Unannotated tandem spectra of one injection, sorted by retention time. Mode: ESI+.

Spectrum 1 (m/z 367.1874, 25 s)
84.045 [0.01];
85.030 [0.02];
87.044 [0.02];
97.028 [0.02];
97.066 [0.02];
104.072 [0.02];
107.087 [0.02];
115.055 [0.02];
116.072 [0.10];
127.038 [0.02];
132.083 [0.02];
132.101 [0.05];
133.059 [0.01];
143.030 [0.01];
147.067 [0.02];
153.054 [0.02];
155.046 [0.02];
160.076 [1.00];
161.080 [0.13];
162.088 [0.02];
164.053 [0.02];
168.067 [0.02];
185.044 [0.03];
186.149 [0.02];
203.053 [0.05];
203.116 [0.03];
205.131 [0.02];
211.009 [0.02];
219.018 [0.02];
230.140 [0.02];
281.151 [0.02];
309.080 [0.02];
322.128 [0.15];
323.129 [0.01];
365.108 [0.04];
367.184 [0.05]

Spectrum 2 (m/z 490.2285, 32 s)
101.059 [0.01];
103.054 [0.02];
107.049 [0.01];
114.055 [0.02];
116.072 [0.03];
120.081 [0.92];
121.084 [0.10];
127.076 [0.03];
131.050 [0.04];
145.086 [0.04];
149.059 [0.07];
160.059 [0.01];
163.097 [0.01];
166.086 [1.00];
167.090 [0.10];
177.053 [0.02];
273.060 [0.01]

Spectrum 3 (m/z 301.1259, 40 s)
98.974 [0.05];
105.068 [0.04];
121.067 [0.08];
123.043 [0.03];
135.015 [0.05];
137.058 [0.05];
151.076 [0.07];
156.018 [0.13];
158.998 [0.05];
185.040 [0.07];
187.066 [0.04];
237.029 [0.04];
301.125 [1.00]

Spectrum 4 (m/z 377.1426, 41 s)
70.066 [0.06];
95.054 [0.07];
98.973 [0.06];
112.076 [0.10];
119.019 [0.05];
127.038 [0.14];
131.084 [0.05];
133.096 [0.05];
149.061 [0.12];
153.055 [0.06];
154.088 [0.05];
159.111 [0.05];
163.044 [0.05];
174.968 [0.08];
177.004 [0.06];
177.058 [0.08];
217.051 [0.08];
218.081 [0.07];
233.152 [0.06];
234.988 [0.10];
237.035 [0.06];
245.106 [0.07];
260.123 [0.16];
263.085 [0.07];
274.128 [0.05];
279.080 [0.08];
308.228 [0.05];
317.090 [0.06];
344.244 [0.15];
362.166 [0.06];
362.256 [0.18];
375.163 [0.08];
377.144 [1.00]

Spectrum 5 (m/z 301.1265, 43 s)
121.028 [0.06];
123.046 [0.04];
139.037 [0.04];
141.055 [0.11];
149.059 [0.04];
210.090 [0.04];
219.020 [0.04];
237.035 [0.04];
301.127 [1.00]

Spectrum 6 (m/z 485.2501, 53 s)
118.065 [0.01];
132.081 [0.01];
144.081 [0.03];
146.060 [0.14];
147.063 [0.02];
159.092 [0.04];
162.055 [0.02];
170.059 [0.01];
188.071 [1.00];
189.074 [0.15];
190.077 [0.01];
205.098 [0.25];
206.101 [0.04];
304.191 [0.05];
322.203 [0.02]

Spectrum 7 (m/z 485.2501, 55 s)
132.081 [0.02];
144.080 [0.03];
146.060 [0.14];
147.063 [0.02];
159.092 [0.04];
162.055 [0.02];
188.071 [1.00];
189.074 [0.14];
205.098 [0.25];
206.100 [0.03];
304.192 [0.02];
322.201 [0.02]

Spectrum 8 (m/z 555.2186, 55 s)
132.081 [0.01];
144.081 [0.02];
146.060 [0.11];
159.092 [0.03];
188.071 [1.00];
189.074 [0.13];
205.097 [0.26];
206.101 [0.03]

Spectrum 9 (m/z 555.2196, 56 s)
132.080 [0.01];
144.081 [0.02];
146.060 [0.12];
147.062 [0.01];
159.092 [0.03];
188.071 [1.00];
189.074 [0.14];
190.077 [0.01];
205.098 [0.26];
206.101 [0.04]

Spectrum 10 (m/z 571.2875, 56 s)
118.065 [0.01];
136.062 [0.03];
144.081 [0.02];
146.060 [0.07];
159.093 [0.02];
169.123 [0.01];
188.071 [1.00];
189.074 [0.14];
190.076 [0.01];
205.097 [0.27];
206.100 [0.04]

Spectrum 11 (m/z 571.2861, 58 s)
132.081 [0.01];
136.063 [0.04];
144.080 [0.02];
146.060 [0.09];
147.062 [0.01];
159.092 [0.03];
188.071 [1.00];
189.075 [0.12];
190.075 [0.01];
205.097 [0.28];
206.102 [0.03]

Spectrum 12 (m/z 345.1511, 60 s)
123.045 [0.07];
127.039 [0.05];
132.044 [0.08];
136.079 [0.07];
147.040 [0.08];
148.047 [0.04];
165.053 [0.08];
181.051 [0.09];
189.054 [0.13];
203.066 [0.07];
213.049 [0.04];
231.070 [0.06];
237.029 [0.04];
242.091 [0.04];
257.105 [0.05];
259.114 [0.05];
284.121 [0.07];
302.127 [0.12];
327.128 [0.11];
343.145 [0.07];
345.151 [1.00]

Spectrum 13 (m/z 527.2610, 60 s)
125.098 [0.02];
127.039 [0.01];
143.108 [0.05];
144.081 [0.02];
146.059 [0.11];
147.065 [0.02];
159.093 [0.04];
170.059 [0.02];
177.055 [0.14];
188.071 [1.00];
189.074 [0.18];
190.072 [0.02];
205.098 [0.28];
206.101 [0.03];
207.101 [0.01];
265.156 [0.12];
266.159 [0.03];
305.158 [0.01];
350.197 [0.01];
366.229 [0.03];
367.218 [0.03];
401.083 [0.01]

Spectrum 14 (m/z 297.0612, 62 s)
95.049 [0.06];
105.034 [1.00];
106.038 [0.06];
136.061 [0.52];
137.064 [0.05];
145.030 [0.10];
146.037 [0.03];
164.094 [0.07];
177.056 [0.30];
178.060 [0.09];
265.156 [0.06]

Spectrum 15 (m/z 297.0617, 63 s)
85.028 [0.03];
95.049 [0.03];
105.034 [0.58];
106.035 [0.03];
123.040 [0.02];
136.062 [1.00];
137.062 [0.05];
145.029 [0.15];
146.033 [0.03];
164.094 [0.06];
177.054 [0.27];
178.060 [0.04];
206.117 [0.04];
265.165 [0.04]

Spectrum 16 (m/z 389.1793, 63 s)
145.030 [0.23];
146.026 [0.04];
149.061 [0.03];
152.068 [0.03];
173.094 [0.03];
175.040 [0.06];
177.055 [0.62];
178.057 [0.05];
199.149 [0.04];
207.064 [0.05];
219.016 [0.04];
230.141 [0.03];
387.124 [0.03];
387.164 [0.07];
389.180 [1.00]

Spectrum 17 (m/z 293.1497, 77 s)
97.062 [0.06];
105.034 [0.12];
119.042 [0.04];
135.042 [0.05];
136.052 [0.06];
137.059 [0.29];
150.065 [0.04];
151.041 [0.07];
151.075 [0.08];
152.069 [0.13];
153.050 [0.04];
153.074 [0.04];
163.074 [0.05];
164.071 [1.00];
165.075 [0.13];
177.056 [0.34];
180.070 [0.04];
194.080 [0.21];
206.082 [0.23];
222.077 [0.39];
248.130 [0.08];
276.123 [0.22];
277.123 [0.07];
293.152 [0.12]

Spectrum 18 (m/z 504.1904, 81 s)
85.029 [0.03];
127.039 [0.05];
133.102 [0.06];
149.059 [0.10];
151.078 [0.05];
161.097 [0.12];
161.134 [0.03];
162.100 [0.05];
165.055 [1.00];
166.060 [0.09];
175.114 [0.06];
177.052 [0.04];
185.095 [0.08];
203.107 [0.93];
204.109 [0.13];
207.139 [0.11];
221.118 [0.15];
252.069 [0.03];
259.083 [0.03];
267.085 [0.02];
309.094 [0.10];
339.198 [0.02];
501.248 [0.04]

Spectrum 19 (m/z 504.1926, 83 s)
123.047 [0.03];
145.052 [0.03];
149.057 [0.13];
151.048 [0.03];
151.076 [0.07];
157.100 [0.03];
161.098 [0.15];
162.097 [0.03];
165.055 [0.94];
166.060 [0.12];
167.061 [0.03];
175.114 [0.03];
177.056 [0.04];
185.097 [0.08];
186.099 [0.03];
188.068 [0.03];
203.108 [1.00];
204.111 [0.17];
207.139 [0.06];
221.117 [0.10];
231.062 [0.03];
252.066 [0.03];
309.097 [0.08];
328.131 [0.03];
339.195 [0.04];
501.245 [0.05];
502.242 [0.03]

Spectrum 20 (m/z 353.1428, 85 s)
127.039 [0.08];
144.078 [0.12];
145.027 [0.09];
147.045 [0.06];
172.077 [0.04];
177.056 [0.17];
190.087 [1.00];
191.091 [0.19];
217.050 [0.05];
233.047 [0.05];
351.133 [0.05]

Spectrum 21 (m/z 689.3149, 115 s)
89.108 [0.02];
145.028 [0.02];
177.055 [0.66];
178.059 [0.07];
248.128 [0.08];
249.133 [0.01];
265.155 [1.00];
266.158 [0.21];
267.158 [0.01];
427.213 [0.03]

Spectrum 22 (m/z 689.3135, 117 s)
89.108 [0.02];
145.028 [0.02];
177.055 [0.54];
178.059 [0.07];
248.129 [0.10];
249.137 [0.01];
265.156 [1.00];
266.157 [0.14];
267.162 [0.02];
371.166 [0.01];
427.206 [0.02];
428.207 [0.01]

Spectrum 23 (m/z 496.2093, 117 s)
145.028 [0.07];
177.055 [1.00];
178.059 [0.15];
179.062 [0.03];
232.061 [0.05];
248.129 [0.10];
265.155 [0.55];
266.159 [0.07];
267.161 [0.02]

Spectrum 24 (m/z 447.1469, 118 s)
127.038 [0.05];
145.054 [0.09];
145.099 [0.05];
159.115 [0.06];
177.056 [0.13];
201.126 [0.06];
205.159 [0.05];
232.058 [0.07];
264.106 [0.06];
265.146 [0.14];
268.131 [0.05];
279.036 [0.05];
286.140 [0.07];
329.153 [0.06];
445.171 [0.05];
447.147 [1.00]

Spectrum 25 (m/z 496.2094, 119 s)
145.027 [0.09];
177.014 [0.02];
177.055 [1.00];
178.058 [0.12];
232.060 [0.02];
248.131 [0.07];
265.156 [0.51];
266.157 [0.09];
293.096 [0.02];
377.116 [0.02]

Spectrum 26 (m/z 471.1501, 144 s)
71.041 [0.01];
85.029 [0.02];
129.052 [0.02];
162.057 [0.11];
163.039 [1.00];
164.042 [0.11];
177.052 [0.01];
179.032 [0.12];
288.054 [0.03];
325.090 [0.03];
469.201 [0.02]

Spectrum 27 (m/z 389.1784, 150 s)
117.033 [0.08];
120.081 [0.06];
145.028 [0.43];
147.045 [0.09];
147.116 [0.06];
149.061 [0.04];
161.134 [0.06];
163.038 [0.04];
177.056 [1.00];
178.058 [0.09];
179.058 [0.04];
207.062 [0.07];
227.053 [0.04];
343.130 [0.04];
387.155 [0.11];
389.179 [0.99]

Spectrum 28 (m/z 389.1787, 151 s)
117.034 [0.04];
118.037 [0.03];
119.045 [0.03];
119.087 [0.03];
144.998 [0.03];
145.029 [0.66];
146.034 [0.05];
147.047 [0.04];
149.059 [0.10];
163.037 [0.03];
175.038 [0.04];
177.055 [1.00];
178.059 [0.14];
179.066 [0.03];
187.150 [0.03];
207.067 [0.03];
215.075 [0.03];
215.148 [0.04];
216.146 [0.03];
225.102 [0.03];
233.157 [0.03];
345.119 [0.03];
387.130 [0.03];
387.161 [0.04];
389.178 [0.36]

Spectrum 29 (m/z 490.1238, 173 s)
85.029 [0.04];
110.022 [0.02];
117.055 [0.02];
119.085 [0.02];
129.053 [0.03];
145.045 [0.02];
151.110 [0.02];
152.070 [0.02];
161.133 [0.02];
163.039 [1.00];
164.043 [0.09];
166.049 [0.02];
169.050 [0.03];
169.098 [0.02];
177.055 [0.04];
178.025 [0.03];
179.036 [0.07];
182.079 [0.02];
185.022 [0.02];
191.041 [0.02];
193.050 [0.61];
194.054 [0.11];
199.147 [0.02];
207.067 [0.04];
219.015 [0.02];
237.031 [0.02];
245.064 [0.02];
279.017 [0.02];
291.020 [0.02];
302.117 [0.03];
309.180 [0.02];
331.098 [0.07];
381.060 [0.02];
487.219 [0.02];
487.277 [0.02]

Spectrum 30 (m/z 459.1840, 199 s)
127.041 [0.03];
145.029 [0.02];
162.056 [0.03];
167.107 [0.02];
177.055 [0.03];
182.051 [0.16];
183.051 [0.02];
193.051 [0.03];
193.121 [0.02];
203.053 [0.03];
208.029 [0.18];
209.031 [0.04];
210.091 [0.02];
211.130 [0.04];
214.047 [0.04];
229.049 [0.03];
236.164 [0.02];
243.048 [0.09];
245.062 [0.04];
271.040 [0.03];
276.196 [0.02];
286.070 [0.03];
287.038 [0.34];
288.041 [0.07];
289.054 [0.40];
290.058 [0.04];
294.207 [0.02];
296.221 [0.06];
327.089 [0.07];
413.176 [0.04];
415.196 [0.08];
416.199 [0.02];
456.252 [0.09];
457.168 [0.11];
457.241 [1.00];
459.184 [0.22]

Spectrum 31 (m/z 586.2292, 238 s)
147.044 [0.02];
174.092 [0.01];
175.039 [0.09];
176.043 [0.01];
200.107 [0.02];
207.066 [0.27];
208.069 [0.03];
218.118 [0.22];
219.121 [0.03];
228.102 [0.01];
260.129 [0.01];
336.145 [0.01];
380.171 [1.00];
381.175 [0.24];
382.177 [0.03];
586.229 [0.12]

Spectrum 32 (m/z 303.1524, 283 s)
131.050 [0.02];
183.076 [0.02];
186.087 [0.03];
189.054 [0.11];
191.077 [0.04];
192.088 [0.02];
194.117 [0.03];
197.075 [0.02];
198.066 [0.02];
201.053 [0.02];
204.095 [0.02];
205.090 [0.02];
207.073 [0.02];
212.099 [0.03];
217.087 [0.02];
218.100 [0.03];
220.096 [0.02];
221.106 [0.02];
226.096 [0.02];
231.112 [0.02];
240.115 [0.03];
243.100 [0.05];
250.103 [0.10];
256.102 [0.15];
260.124 [0.02];
265.108 [0.33];
266.114 [0.02];
279.141 [0.04];
280.151 [0.03];
285.142 [0.03];
288.147 [0.17];
289.154 [0.05];
294.147 [0.39];
295.150 [0.02];
303.153 [1.00]

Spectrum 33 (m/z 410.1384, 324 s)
131.048 [0.02];
137.133 [0.02];
168.043 [0.02];
172.052 [0.03];
177.049 [0.10];
186.054 [0.04];
189.055 [0.10];
191.069 [0.02];
228.055 [0.04];
237.060 [0.12];
246.054 [0.06];
248.060 [0.03];
253.061 [0.02];
254.071 [0.21];
255.059 [0.09];
256.066 [0.02];
259.061 [0.03];
260.057 [0.02];
262.068 [0.04];
263.075 [0.34];
264.074 [0.02];
265.062 [0.03];
268.068 [0.05];
269.067 [0.03];
271.082 [0.02];
280.087 [1.00];
280.281 [0.02];
280.324 [0.02];
281.088 [0.07];
282.086 [0.03];
289.091 [0.73];
290.094 [0.06];
293.034 [0.02];
317.069 [0.03];
335.081 [0.09];
336.085 [0.02]

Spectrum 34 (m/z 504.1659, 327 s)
145.064 [0.02];
152.062 [0.02];
153.071 [0.02];
155.085 [0.03];
157.065 [0.01];
165.069 [0.02];
167.086 [0.09];
168.089 [0.02];
169.065 [0.02];
169.102 [0.02];
179.086 [0.03];
182.073 [0.02];
183.080 [0.05];
185.097 [0.02];
195.081 [0.17];
196.086 [0.04];
197.096 [0.06];
215.108 [0.06];
244.061 [0.15];
245.063 [0.03];
257.067 [0.02];
270.076 [0.03];
271.084 [0.05];
272.056 [1.00];
273.062 [0.72];
274.071 [0.65];
275.075 [0.10];
284.056 [0.02];
286.070 [0.01];
468.145 [0.09];
469.146 [0.03];
486.156 [0.46];
487.159 [0.17];
488.164 [0.03];
502.149 [0.04];
504.166 [0.05]

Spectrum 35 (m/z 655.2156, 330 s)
177.055 [0.01];
189.056 [0.02];
207.064 [0.02];
223.132 [0.01];
231.051 [0.01];
243.103 [0.01];
261.110 [0.01];
272.057 [0.03];
273.066 [0.03];
274.074 [0.02];
283.095 [1.00];
284.097 [0.17];
285.101 [0.03];
293.064 [0.02];
313.105 [0.36];
314.113 [0.07];
315.122 [0.02];
317.138 [0.26];
318.140 [0.01];
335.049 [0.01];
343.123 [0.02];
365.099 [0.45];
366.062 [0.01];
366.103 [0.12];
371.110 [0.01];
380.088 [0.07];
382.099 [0.01];
395.111 [0.99];
396.115 [0.25];
397.122 [0.03];
423.156 [0.03];
423.653 [0.02];
653.262 [0.02];
655.214 [0.02]

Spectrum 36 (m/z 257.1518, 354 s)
103.054 [0.08];
131.049 [1.00];
148.055 [0.02];
159.044 [0.15];
161.059 [0.08];
177.054 [0.02];
187.039 [0.03];
189.054 [0.65];
257.152 [0.07]

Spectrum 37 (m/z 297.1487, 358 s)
91.054 [0.12];
93.068 [0.13];
95.058 [0.05];
107.048 [0.09];
107.087 [0.13];
108.089 [0.04];
119.049 [0.08];
119.088 [0.05];
131.084 [0.05];
135.118 [0.16];
147.044 [0.14];
149.059 [0.09];
161.060 [0.04];
163.040 [1.00];
164.042 [0.07];
174.054 [0.11];
175.038 [0.37];
176.040 [0.06];
189.055 [0.11];
191.071 [0.09];
196.079 [0.07];
199.040 [0.17];
201.056 [0.05];
203.106 [0.23];
207.105 [0.09];
210.085 [0.05];
213.054 [0.11];
221.122 [0.04];
222.091 [0.05];
222.122 [0.07];
248.045 [0.12];
250.120 [0.06];
253.073 [0.10];
255.102 [0.05];
257.050 [0.04];
295.118 [0.07]

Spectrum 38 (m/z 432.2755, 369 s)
138.055 [0.02];
138.092 [0.03];
154.050 [0.49];
155.054 [0.04];
164.071 [0.03];
166.087 [0.01];
180.067 [0.05];
182.082 [0.02];
192.066 [0.02];
210.076 [0.19];
211.079 [0.02];
228.087 [0.91];
229.090 [0.11];
230.092 [0.01];
372.254 [0.04];
403.102 [0.02];
432.275 [1.00]

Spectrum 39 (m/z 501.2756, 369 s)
130.065 [0.01];
132.043 [0.01];
146.060 [0.01];
158.060 [0.06];
172.112 [0.02];
182.097 [0.06];
183.104 [0.01];
184.075 [0.02];
184.112 [0.03];
196.112 [0.07];
198.127 [0.03];
200.107 [1.00];
201.111 [0.16];
202.114 [0.01];
212.108 [0.01];
224.106 [0.01];
226.123 [0.10];
227.127 [0.02];
236.145 [0.03];
238.160 [0.02];
266.154 [0.05];
267.156 [0.01];
268.170 [0.02];
272.054 [0.03];
273.061 [0.01];
273.105 [0.01];
303.113 [0.02];
425.224 [0.03];
426.220 [0.01];
482.272 [0.01];
483.267 [0.01]

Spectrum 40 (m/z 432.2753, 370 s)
126.055 [0.01];
133.101 [0.01];
138.054 [0.02];
138.091 [0.03];
154.050 [0.54];
155.053 [0.04];
164.070 [0.04];
166.087 [0.01];
180.065 [0.06];
182.081 [0.02];
188.056 [0.01];
192.067 [0.02];
210.077 [0.20];
211.079 [0.02];
228.087 [1.00];
229.090 [0.12];
230.090 [0.01];
372.254 [0.02];
403.103 [0.02];
432.275 [0.82]

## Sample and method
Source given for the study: food metagenome
Mass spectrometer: maXis
Preparation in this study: Standard ethanol extraction; C18 reversed-phase UHPLC; Bruker maXis Impact QTOF, positive polarity data-dependent LC-MS/MS.
Extract: ethanol
Method: dilution 1x
Study: GFOP - Food - Plate16 fruit/veg
MassIVE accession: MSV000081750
